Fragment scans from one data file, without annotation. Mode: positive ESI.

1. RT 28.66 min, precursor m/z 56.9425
(42.0331; 9)
(56.9420; 100)

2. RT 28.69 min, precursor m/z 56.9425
(41.0259; 5)
(42.0344; 7)
(56.9422; 100)

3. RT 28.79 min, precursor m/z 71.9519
(42.0341; 58)
(44.0498; 56)
(53.0383; 4)
(55.0548; 58)
(55.9337; 18)
(55.9559; 15)
(56.0501; 46)
(57.0573; 99)
(71.9516; 100)

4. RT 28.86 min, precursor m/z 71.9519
(40.2573; 2)
(42.0338; 74)
(55.0194; 8)
(55.0539; 100)
(55.9346; 38)
(55.9569; 33)
(56.0502; 17)
(57.0576; 77)
(71.9516; 81)

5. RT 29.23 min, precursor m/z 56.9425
(42.0344; 13)
(42.0483; 2)
(56.9424; 100)

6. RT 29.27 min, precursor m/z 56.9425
(42.0349; 11)
(56.9425; 100)

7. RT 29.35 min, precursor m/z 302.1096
(160.0768; 2)
(162.0545; 3)
(200.1064; 3)
(214.1055; 3)
(227.0772; 8)
(228.0656; 3)
(228.1035; 10)
(230.1001; 5)
(241.0944; 8)
(242.1001; 22)
(256.0972; 100)
(257.1006; 2)
(284.1021; 5)

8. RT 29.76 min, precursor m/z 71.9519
(40.0324; 2)
(42.0338; 32)
(42.0576; 1)
(43.0553; 8)
(44.0503; 25)
(55.0545; 41)
(55.9344; 13)
(56.0493; 11)
(57.0576; 55)
(57.0786; 1)
(71.9521; 100)

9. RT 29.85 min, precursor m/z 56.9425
(43.0166; 10)
(56.9418; 100)

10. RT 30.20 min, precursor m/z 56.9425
(42.0338; 17)
(56.9421; 100)

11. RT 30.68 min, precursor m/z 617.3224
(70.0656; 1)
(86.0973; 1)
(110.0718; 1)
(166.0599; 2)
(175.1191; 5)
(223.1543; 1)
(234.1255; 1)
(251.1508; 1)
(588.2510; 1)
(602.3151; 1)
(608.3185; 1)
(608.8120; 2)
(609.3076; 1)
(617.3209; 100)

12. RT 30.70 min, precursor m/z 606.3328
(86.0964; 5)
(110.0714; 15)
(166.0613; 34)
(167.0639; 2)
(175.1188; 6)
(178.1336; 2)
(207.1606; 2)
(223.1552; 13)
(234.1238; 21)
(235.1267; 2)
(251.1505; 81)
(252.1533; 8)
(296.1506; 2)
(324.1456; 3)
(437.2293; 11)
(438.2317; 2)
(488.3181; 2)
(549.7886; 32)
(550.2902; 18)
(550.7920; 3)
(559.3556; 2)
(566.2715; 3)
(597.3239; 3)
(606.3311; 100)

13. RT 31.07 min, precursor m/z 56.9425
(41.0253; 8)
(42.0337; 8)
(56.9416; 100)

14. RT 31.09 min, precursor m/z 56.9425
(41.0258; 2)
(42.0338; 5)
(56.9422; 100)

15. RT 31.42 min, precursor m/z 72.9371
(42.0330; 7)
(45.0325; 6)
(55.0539; 5)
(55.9341; 100)
(57.0564; 11)
(72.9364; 90)

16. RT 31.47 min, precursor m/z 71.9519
(40.0275; 2)
(42.0335; 30)
(44.0494; 11)
(55.0536; 14)
(55.9343; 15)
(55.9569; 10)
(56.0495; 42)
(56.2015; 3)
(57.0572; 58)
(71.9514; 100)

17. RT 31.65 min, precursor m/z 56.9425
(55.9346; 100)
(55.9812; 1)
(56.0497; 23)
(56.9414; 22)
(56.9645; 19)

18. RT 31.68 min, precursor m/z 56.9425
(42.0344; 6)
(56.9425; 100)

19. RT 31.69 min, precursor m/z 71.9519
(42.0346; 5)
(43.0172; 3)
(43.0403; 6)
(44.0506; 12)
(55.0541; 43)
(55.9346; 15)
(55.9559; 10)
(56.0496; 26)
(57.0579; 100)
(57.0876; 2)
(71.9521; 89)

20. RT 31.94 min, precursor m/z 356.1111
(43.0178; 4)
(43.0552; 2)
(60.0808; 2)
(71.0854; 3)
(81.0470; 3)
(100.0357; 3)
(102.0511; 2)
(115.0748; 3)
(120.0790; 6)
(122.0318; 3)
(137.0923; 2)
(150.0287; 31)
(151.0362; 42)
(152.0410; 2)
(158.0583; 6)
(181.0070; 3)
(186.0539; 9)
(195.0678; 2)
(206.0286; 2)
(214.0465; 4)
(228.0630; 45)
(229.0700; 100)
(240.1116; 2)
(280.1121; 2)
(281.3423; 2)
(285.1504; 2)
(312.7269; 4)
(324.0937; 2)
(338.0023; 2)
(341.1764; 2)
(356.1107; 29)

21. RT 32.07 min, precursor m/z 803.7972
(86.0925; 4)
(175.1178; 3)
(315.1764; 3)
(333.1891; 2)
(425.1514; 2)
(480.2514; 4)
(496.2068; 1)
(551.1143; 3)
(555.7025; 3)
(566.1551; 1)
(595.6830; 1)
(621.1576; 2)
(644.5847; 2)
(648.3203; 2)
(653.2137; 2)
(665.1532; 1)
(670.2330; 1)
(683.1536; 1)
(704.3666; 2)
(705.2311; 2)
(730.9131; 1)
(759.6046; 2)
(759.7779; 2)
(775.5333; 3)
(785.7830; 1)
(786.0468; 2)
(786.2723; 1)
(786.7764; 1)
(788.2963; 2)
(788.5729; 2)
(794.2814; 2)
(794.7859; 14)
(795.2846; 10)
(795.7942; 6)
(800.4081; 3)
(803.7949; 100)

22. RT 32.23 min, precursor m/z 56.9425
(42.0339; 6)
(56.9417; 100)

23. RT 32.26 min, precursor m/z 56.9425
(41.0264; 8)
(42.0344; 28)
(56.9417; 100)

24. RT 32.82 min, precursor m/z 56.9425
(42.0356; 6)
(43.0171; 2)
(56.9421; 100)

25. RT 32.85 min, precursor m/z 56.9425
(41.0267; 10)
(56.9423; 100)

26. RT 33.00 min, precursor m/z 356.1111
(70.0664; 4)
(84.0431; 7)
(84.0801; 5)
(95.0501; 2)
(102.0539; 4)
(110.0697; 4)
(111.0439; 4)
(150.0271; 10)
(151.0364; 34)
(151.0792; 3)
(152.0403; 4)
(157.1006; 3)
(158.0577; 9)
(159.0293; 4)
(160.0426; 5)
(166.0898; 3)
(175.1137; 4)
(179.9167; 5)
(186.1092; 3)
(193.0486; 5)
(211.0592; 5)
(228.0635; 45)
(229.0696; 100)
(230.0750; 7)
(236.0029; 6)
(243.1694; 4)
(246.1040; 3)
(267.1565; 3)
(274.9407; 3)
(291.1776; 2)
(310.1016; 3)
(311.0568; 4)
(312.1160; 8)
(324.0996; 2)
(338.1696; 4)
(356.1095; 88)

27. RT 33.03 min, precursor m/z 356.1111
(58.9942; 3)
(84.0440; 4)
(93.9722; 4)
(102.0874; 2)
(110.0693; 3)
(111.0451; 4)
(111.0786; 3)
(124.0475; 4)
(133.1005; 3)
(150.0275; 16)
(151.0375; 27)
(152.0392; 2)
(152.1258; 5)
(166.8732; 2)
(173.0986; 3)
(184.0375; 7)
(184.0646; 5)
(201.1247; 4)
(228.0631; 59)
(229.0178; 4)
(229.0712; 100)
(230.0732; 6)
(233.1096; 2)
(237.0768; 2)
(262.0889; 4)
(280.1153; 4)
(292.2235; 2)
(316.0220; 3)
(324.1012; 8)
(338.1480; 3)
(356.1097; 71)

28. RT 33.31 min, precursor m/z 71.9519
(42.0345; 46)
(44.0501; 30)
(53.0382; 5)
(55.0542; 20)
(55.9345; 2)
(56.0494; 18)
(56.3123; 3)
(57.0579; 81)
(71.9518; 100)

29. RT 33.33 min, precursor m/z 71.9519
(40.0521; 1)
(40.1830; 2)
(40.3409; 2)
(40.7929; 1)
(42.0345; 12)
(44.0502; 11)
(53.0384; 3)
(55.0550; 13)
(55.1251; 1)
(55.2983; 3)
(55.9345; 16)
(55.9582; 15)
(56.0494; 32)
(56.0696; 2)
(56.9654; 3)
(57.0578; 27)
(57.0785; 1)
(57.2915; 2)
(70.0642; 4)
(71.9516; 100)

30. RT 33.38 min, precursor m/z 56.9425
(41.0283; 3)
(56.9424; 100)

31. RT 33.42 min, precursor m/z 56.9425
(42.0343; 14)
(56.9420; 100)

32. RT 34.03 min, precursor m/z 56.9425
(41.0378; 6)
(42.0324; 4)
(56.9417; 100)

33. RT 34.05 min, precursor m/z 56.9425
(42.0332; 5)
(56.9423; 100)

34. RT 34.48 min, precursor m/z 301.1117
(43.0189; 12)
(51.9385; 3)
(69.0698; 3)
(86.0341; 3)
(95.0857; 3)
(96.9377; 4)
(97.0641; 8)
(109.0631; 3)
(123.0780; 4)
(148.0388; 3)
(156.1369; 3)
(157.0988; 3)
(160.0400; 3)
(164.8744; 6)
(167.0896; 3)
(169.0864; 3)
(180.8671; 4)
(187.0359; 72)
(189.0761; 3)
(197.0682; 4)
(210.0907; 4)
(211.0820; 4)
(212.0880; 4)
(212.1060; 3)
(213.1017; 9)
(225.8932; 4)
(226.0724; 19)
(227.1172; 16)
(229.0980; 4)
(237.1001; 3)
(240.0901; 12)
(241.0964; 100)
(242.0997; 6)
(255.1130; 61)
(256.1155; 4)
(283.1073; 35)

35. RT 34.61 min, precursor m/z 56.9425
(41.0382; 12)
(56.9425; 100)

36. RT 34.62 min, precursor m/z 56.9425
(42.0336; 6)
(56.9424; 100)

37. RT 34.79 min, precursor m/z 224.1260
(51.9396; 32)
(61.0795; 3)
(72.9378; 23)
(94.0638; 14)
(97.9379; 4)
(108.0884; 85)
(123.0434; 64)
(123.0663; 37)
(131.9935; 7)
(144.8622; 18)
(147.0466; 7)
(150.0995; 100)
(153.8952; 21)
(154.0179; 11)
(157.0020; 16)
(167.8600; 23)
(174.9267; 41)
(178.0620; 54)
(183.8521; 14)
(190.8690; 39)

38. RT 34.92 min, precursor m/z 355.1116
(90.9761; 2)
(132.0807; 99)
(133.0876; 14)
(238.1220; 2)
(275.1476; 4)
(355.1108; 100)

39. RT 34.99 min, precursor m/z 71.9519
(40.1138; 1)
(41.0264; 2)
(42.0341; 13)
(44.0494; 17)
(53.0394; 4)
(54.0417; 2)
(55.0538; 21)
(55.9350; 17)
(55.9571; 21)
(56.0497; 41)
(57.0574; 45)
(71.9520; 100)

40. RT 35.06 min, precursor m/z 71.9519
(40.0257; 10)
(42.0337; 34)
(43.9501; 2)
(44.0493; 9)
(44.9799; 5)
(55.0560; 29)
(55.9341; 20)
(55.9579; 11)
(56.0485; 8)
(57.0571; 45)
(71.9518; 100)

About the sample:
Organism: Homo sapiens
MS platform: 6545 Q-TOF LC/MS
Dose: 30 uL injection
Dataset: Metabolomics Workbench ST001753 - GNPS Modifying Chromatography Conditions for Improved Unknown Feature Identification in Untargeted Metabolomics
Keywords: GNPS
